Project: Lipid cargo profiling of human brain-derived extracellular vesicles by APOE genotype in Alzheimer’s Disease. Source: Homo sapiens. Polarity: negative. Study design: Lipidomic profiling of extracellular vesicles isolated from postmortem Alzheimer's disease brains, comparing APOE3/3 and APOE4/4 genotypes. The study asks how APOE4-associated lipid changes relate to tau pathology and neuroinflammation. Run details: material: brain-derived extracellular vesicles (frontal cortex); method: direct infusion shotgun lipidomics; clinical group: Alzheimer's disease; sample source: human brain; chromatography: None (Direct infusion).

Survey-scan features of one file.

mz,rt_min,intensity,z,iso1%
874.583,0.60,8.2e4,-,-
832.608,0.60,8.2e4,-,-
779.521,0.60,8.0e4,-,-
724.530,0.60,7.2e4,-,-
587.319,0.60,6.3e4,-,-
652.480,0.63,8.3e4,-,-
931.639,0.66,8.6e4,-,-
788.584,0.66,8.5e4,-,-
701.997,0.66,7.9e4,-,-
694.476,0.66,7.7e4,-,-
698.974,0.67,8.5e4,-,-
902.548,0.67,7.9e4,-,-
831.525,0.67,7.7e4,-,-
812.510,0.69,7.3e4,-,-
622.373,0.70,8.2e4,-,-
870.624,0.70,8.2e4,-,-
854.936,0.70,7.6e4,-,-
870.553,0.70,8.5e4,-,-
868.536,0.70,7.3e4,-,-
793.560,0.70,7.2e4,-,-
916.522,0.70,6.8e4,-,-
720.861,0.71,8.0e4,-,-
819.493,0.71,8.0e4,-,-
872.641,0.71,7.9e4,-,-
639.513,0.73,9.0e4,-,-
942.928,0.73,8.5e4,-,-
582.438,0.74,9.0e4,-,-
779.521,0.74,8.9e4,-,-
606.890,0.76,7.9e4,-,-
725.939,0.77,8.8e4,-,-
817.937,0.77,7.5e4,-,-
859.629,0.78,8.2e4,-,-
845.612,0.78,7.2e4,-,-
657.505,0.79,7.8e4,-,-
871.536,0.79,7.8e4,-,-
694.475,0.79,7.4e4,-,-
644.503,0.79,7.0e4,-,-
769.519,0.82,7.3e4,-,-
797.535,0.84,8.9e4,-,-
742.334,0.84,8.4e4,-,-
622.373,0.84,8.3e4,-,-
812.510,0.84,8.1e4,-,-
899.531,0.84,7.7e4,-,-
876.590,0.86,7.8e4,-,-
826.941,0.86,7.6e4,-,-
727.475,0.87,8.6e4,-,-
753.507,0.87,7.2e4,-,-
878.632,0.88,8.8e4,-,-
817.936,0.88,8.4e4,-,-
763.511,0.88,7.1e4,-,-
872.641,0.91,8.3e4,-,-
767.939,0.94,8.4e4,-,-
710.473,0.94,7.8e4,2,113
724.530,0.96,8.8e4,-,-
731.489,0.96,8.6e4,-,-
830.554,0.97,8.8e4,-,-
641.351,0.98,7.5e4,-,-
788.583,0.98,8.7e4,-,-
710.472,1.00,8.5e4,-,-
727.475,1.01,8.5e4,-,-
845.612,1.01,8.0e4,-,-
592.949,1.02,8.9e4,-,-
835.647,1.02,8.6e4,-,-
894.946,1.02,8.6e4,-,-
776.944,1.03,8.2e4,-,-
892.950,1.06,8.0e4,-,-
751.005,1.06,7.3e4,-,-
606.379,1.06,6.4e4,-,-
698.974,1.08,8.7e4,-,-
859.629,1.08,8.2e4,-,-
830.593,1.08,7.8e4,-,-
682.576,1.08,7.2e4,-,-
851.528,1.09,8.9e4,-,-
812.509,1.09,8.0e4,-,-
687.608,1.11,8.8e4,-,-
639.513,1.12,8.2e4,-,-
698.624,1.13,8.3e4,-,-
594.342,1.13,8.2e4,-,-
745.523,1.14,8.8e4,-,-
727.493,1.14,8.5e4,-,-
684.946,1.15,8.5e4,-,-
628.480,1.16,8.7e4,-,-
856.645,1.16,7.4e4,-,-
846.623,1.17,7.2e4,-,-
687.608,1.18,8.9e4,-,-
779.563,1.18,5.8e4,-,-
788.583,1.18,8.3e4,-,-
872.532,1.18,7.6e4,-,-
728.514,1.20,6.2e4,-,-
756.556,1.25,7.3e4,-,-
710.472,1.25,8.9e4,-,-
805.543,1.25,8.1e4,-,-
580.363,1.25,7.3e4,-,-
667.945,1.25,6.6e4,-,-
868.608,1.27,8.1e4,-,-
799.567,1.27,7.8e4,-,-
622.373,1.27,7.6e4,-,-
916.522,1.27,6.6e4,-,-
717.942,1.28,7.6e4,-,-
634.337,1.30,9.0e4,-,-
822.635,1.30,8.4e4,-,-
602.177,1.31,8.7e4,-,-
851.660,1.32,7.7e4,-,-
742.334,1.32,8.3e4,-,-
854.521,1.32,8.3e4,-,-
870.553,1.33,8.9e4,-,-
751.005,1.34,7.9e4,-,-
668.379,1.36,7.4e4,-,-
842.936,1.39,8.7e4,-,-
866.520,1.39,8.3e4,-,-
565.439,1.39,7.8e4,-,-
576.955,1.39,7.6e4,-,-
788.583,1.40,8.8e4,-,-
620.944,1.40,8.4e4,-,-
973.840,1.40,8.3e4,-,-
764.538,1.40,8.2e4,-,-
608.321,1.40,7.1e4,-,-
731.488,1.41,8.8e4,-,-
870.625,1.41,8.8e4,-,-
830.555,1.41,8.4e4,-,-
823.566,1.41,7.6e4,-,-
886.656,1.41,6.4e4,-,-
701.997,1.42,7.9e4,-,-
613.497,1.42,6.3e4,-,-
641.351,1.43,8.8e4,-,-
681.524,1.43,7.7e4,-,-
755.579,1.44,8.9e4,-,-
571.498,1.44,7.0e4,-,-
799.533,1.44,6.1e4,-,-
634.949,1.45,8.0e4,-,-
868.608,1.45,7.8e4,-,-
660.524,1.46,9.0e4,-,-
811.570,1.46,8.9e4,-,-
799.567,1.46,8.9e4,-,-
890.686,1.46,8.4e4,-,-
805.542,1.46,7.6e4,-,-
814.598,1.46,7.5e4,-,-
698.623,1.46,7.3e4,-,-
707.540,1.47,8.7e4,-,-
851.528,1.47,7.7e4,-,-
916.522,1.48,7.0e4,-,-
830.520,1.49,6.7e4,-,-
912.568,1.49,6.6e4,-,-
642.947,1.51,6.1e4,-,-
902.548,1.54,8.6e4,-,-
692.943,1.55,7.1e4,-,-
639.513,1.55,6.8e4,-,-
660.555,1.55,6.2e4,-,-
728.514,1.56,8.6e4,-,-
779.521,1.56,7.3e4,-,-
744.955,1.56,6.4e4,-,-
594.342,1.57,9.0e4,-,-
570.466,1.57,8.8e4,-,-
845.538,1.57,8.5e4,-,-
701.997,1.57,7.6e4,-,-
879.671,1.57,7.3e4,-,-
958.941,1.57,6.9e4,-,-
866.522,1.57,6.3e4,-,-
698.974,1.58,8.4e4,-,-
799.567,1.58,7.7e4,-,-
796.601,1.58,6.7e4,-,-
571.498,1.58,5.9e4,-,-
788.583,1.59,8.2e4,-,-
916.619,1.59,8.1e4,-,-
916.522,1.59,7.7e4,-,-
751.005,1.59,7.6e4,-,-
792.938,1.59,7.3e4,-,-
805.543,1.61,6.8e4,-,-
668.379,1.62,6.4e4,-,-
740.523,1.63,7.1e4,-,-
908.945,1.64,7.4e4,-,-
965.562,1.64,5.9e4,-,-
968.945,1.65,8.7e4,-,-
892.951,1.65,8.3e4,-,-
654.496,1.66,6.2e4,-,-
904.950,1.66,6.1e4,-,-
780.592,1.66,5.8e4,-,-
854.521,1.66,8.6e4,-,-
958.941,1.66,6.7e4,-,-
841.537,1.67,6.9e4,-,-
622.373,1.68,8.2e4,-,-
628.480,1.68,7.7e4,-,-
851.529,1.68,7.6e4,-,-
973.840,1.69,8.9e4,-,-
750.504,1.69,7.1e4,-,-
701.997,1.69,6.3e4,-,-
793.504,1.71,7.8e4,-,-
830.521,1.72,7.3e4,-,-
660.555,1.72,7.1e4,-,-
660.524,1.73,8.1e4,-,-
745.523,1.73,8.0e4,-,-
842.550,1.73,7.1e4,-,-
878.632,1.73,6.7e4,-,-
812.509,1.74,8.9e4,-,-
876.590,1.74,8.7e4,-,-
880.612,1.75,8.7e4,-,-
661.548,1.75,7.1e4,-,-
742.942,1.75,7.1e4,-,-
687.608,1.76,8.8e4,-,-
877.656,1.76,8.7e4,-,-
931.639,1.76,8.5e4,-,-
756.557,1.76,7.4e4,-,-
744.955,1.76,6.9e4,-,-
811.570,1.76,6.3e4,-,-
805.543,1.77,8.1e4,-,-
845.539,1.78,9.0e4,-,-
822.635,1.78,6.7e4,-,-
859.628,1.79,7.7e4,-,-
814.598,1.79,7.0e4,-,-
647.467,1.80,8.8e4,-,-
659.948,1.80,8.6e4,-,-
628.481,1.80,7.7e4,-,-
916.619,1.80,7.3e4,-,-
764.538,1.81,8.5e4,-,-
570.466,1.81,8.2e4,-,-
832.515,1.83,9.0e4,-,-
909.637,1.83,8.4e4,-,-
854.521,1.85,9.0e4,-,-
876.590,1.85,7.0e4,-,-
912.569,1.85,6.6e4,-,-
731.489,1.86,8.9e4,-,-
788.583,1.86,8.7e4,-,-
823.566,1.86,8.5e4,-,-
811.570,1.86,7.5e4,-,-
594.342,1.87,8.5e4,-,-
725.514,1.87,7.8e4,-,-
846.622,1.87,7.1e4,-,-
622.373,1.87,7.7e4,-,-
799.567,1.87,7.4e4,-,-
916.522,1.88,8.1e4,-,-
890.686,1.88,7.9e4,-,-
742.334,1.88,7.7e4,-,-
899.531,1.88,7.4e4,-,-
851.528,1.89,8.1e4,-,-
630.552,1.89,7.4e4,-,-
943.805,1.90,8.7e4,-,-
701.997,1.90,7.8e4,-,-
727.475,1.91,7.8e4,-,-
793.505,1.91,6.4e4,-,-
740.522,1.93,6.7e4,-,-
886.655,1.94,7.7e4,-,-
805.543,1.95,7.6e4,-,-
570.466,1.95,7.3e4,-,-
792.938,1.95,6.8e4,-,-
830.554,1.98,8.1e4,-,-
779.521,1.98,7.8e4,-,-
900.526,1.98,7.2e4,-,-
801.567,1.98,6.1e4,-,-
892.951,1.99,8.4e4,-,-
608.321,1.99,6.4e4,-,-
830.593,1.99,6.3e4,-,-
968.946,2.00,8.1e4,-,-
744.955,2.00,8.1e4,-,-
944.943,2.00,6.7e4,-,-
835.647,2.00,7.0e4,-,-
755.579,2.00,6.7e4,-,-
973.839,2.01,8.1e4,-,-
931.639,2.01,7.6e4,-,-
558.315,2.01,7.0e4,-,-
880.611,2.02,8.0e4,-,-
630.552,2.02,7.5e4,-,-
742.334,2.02,7.3e4,-,-
868.606,2.03,8.6e4,-,-
779.561,2.03,6.9e4,-,-
868.952,2.03,5.6e4,-,-
581.329,2.04,9.0e4,-,-
890.687,2.04,8.6e4,-,-
710.472,2.04,8.2e4,-,-
756.556,2.04,8.0e4,-,-
694.476,2.04,7.9e4,-,-
683.540,2.04,7.7e4,-,-
650.368,2.04,7.6e4,-,-
595.388,2.04,7.5e4,-,-
764.538,2.04,7.2e4,-,-
715.509,2.05,8.7e4,-,-
858.948,2.05,8.2e4,-,-
870.624,2.06,8.9e4,-,-
698.974,2.09,8.6e4,-,-
845.612,2.09,6.9e4,-,-
606.379,2.09,6.4e4,-,-
725.514,2.10,8.2e4,-,-
660.524,2.10,7.8e4,-,-
842.953,2.11,8.5e4,-,-
833.649,2.11,7.4e4,-,-
854.521,2.11,6.6e4,-,-
827.563,2.12,8.7e4,-,-
601.324,2.12,7.8e4,-,-
710.974,2.12,7.1e4,-,-
878.631,2.12,6.2e4,-,-
866.522,2.13,7.4e4,-,-
627.561,2.13,6.7e4,-,-
870.624,2.15,8.5e4,-,-
949.531,2.15,7.4e4,-,-
729.528,2.15,7.3e4,-,-
818.489,2.15,6.9e4,-,-
687.608,2.16,6.1e4,-,-
720.861,2.17,8.4e4,-,-
868.607,2.17,7.6e4,-,-
764.538,2.17,6.4e4,-,-
682.575,2.18,7.9e4,-,-
650.368,2.18,6.3e4,-,-
703.507,2.19,7.4e4,-,-
890.685,2.20,7.9e4,-,-
694.475,2.20,7.9e4,-,-
628.480,2.20,7.1e4,-,-
698.623,2.20,6.7e4,-,-
827.564,2.20,6.6e4,-,-
899.530,2.20,6.3e4,-,-
880.612,2.21,7.0e4,-,-
879.671,2.22,7.9e4,-,-
871.536,2.22,7.7e4,-,-
726.482,2.23,7.0e4,-,-
683.503,2.25,6.8e4,-,-
783.538,2.25,6.4e4,-,-
876.589,2.25,6.4e4,-,-
674.368,2.25,5.3e4,-,-
710.953,2.27,8.7e4,-,-
958.943,2.28,8.6e4,-,-
601.324,2.28,8.3e4,-,-
698.472,2.28,7.4e4,-,-
788.582,2.28,6.8e4,-,-
668.379,2.28,6.4e4,-,-
830.519,2.28,8.4e4,-,-
912.568,2.28,8.2e4,-,-
715.510,2.28,6.8e4,-,-
727.475,2.30,9.0e4,-,-
740.522,2.30,8.7e4,-,-
608.321,2.30,7.8e4,-,-
657.505,2.31,8.7e4,-,-
812.509,2.31,8.0e4,-,-
838.596,2.31,7.0e4,-,-
805.542,2.32,8.0e4,-,-
754.517,2.33,9.0e4,-,-
822.634,2.33,7.2e4,-,-
930.672,2.33,7.1e4,-,-
744.955,2.34,7.8e4,-,-
830.554,2.34,6.6e4,-,-
847.627,2.34,8.8e4,-,-
729.528,2.34,7.4e4,-,-
892.951,2.35,8.4e4,-,-
879.671,2.35,8.3e4,-,-
827.564,2.35,8.3e4,-,-
830.593,2.35,8.0e4,-,-
854.522,2.37,8.3e4,-,-
594.342,2.39,9.0e4,-,-
660.555,2.39,8.3e4,-,-
587.319,2.39,8.0e4,-,-
774.966,2.40,8.7e4,-,-
639.513,2.40,8.5e4,-,-
648.389,2.40,7.0e4,-,-
701.997,2.40,6.9e4,-,-
630.552,2.41,8.8e4,-,-
750.504,2.41,8.6e4,-,-
710.974,2.41,8.6e4,-,-
740.522,2.42,7.6e4,-,-
604.480,2.42,7.6e4,-,-
918.545,2.42,7.1e4,-,-
866.519,2.42,6.9e4,-,-
908.945,2.43,8.8e4,-,-
608.321,2.43,7.8e4,-,-
650.368,2.45,7.5e4,-,-
594.882,2.46,8.9e4,-,-
919.673,2.46,7.9e4,-,-
830.553,2.46,7.8e4,-,-
672.589,2.50,8.9e4,-,-
676.950,2.51,8.5e4,-,-
700.989,2.51,8.5e4,-,-
892.951,2.51,8.1e4,-,-
751.005,2.51,6.7e4,-,-
654.949,2.53,8.3e4,-,-
902.549,2.53,7.7e4,-,-
725.940,2.53,7.0e4,-,-
805.544,2.53,7.0e4,-,-
749.997,2.54,7.1e4,2,140
869.556,2.54,6.5e4,-,-
845.612,2.55,8.2e4,-,-
630.552,2.55,8.2e4,-,-
660.555,2.55,8.1e4,-,-
715.509,2.55,7.6e4,-,-
871.536,2.55,7.4e4,-,-
916.521,2.55,6.5e4,-,-
830.520,2.56,8.3e4,-,-
793.504,2.57,7.8e4,-,-
838.597,2.57,7.2e4,-,-
622.373,2.57,6.9e4,-,-
827.564,2.57,6.4e4,-,-
833.649,2.58,9.0e4,-,-
556.305,2.58,8.9e4,-,-
774.965,2.58,8.9e4,-,-
931.639,2.60,8.8e4,-,-
868.608,2.61,9.0e4,-,-
641.351,2.63,8.1e4,-,-
902.548,2.64,8.8e4,-,-
823.566,2.64,8.3e4,-,-
710.973,2.64,7.8e4,-,-
781.538,2.65,8.9e4,-,-
728.526,2.65,8.6e4,-,-
825.933,2.65,8.3e4,-,-
754.943,2.65,7.6e4,-,-
701.495,2.67,9.0e4,-,-
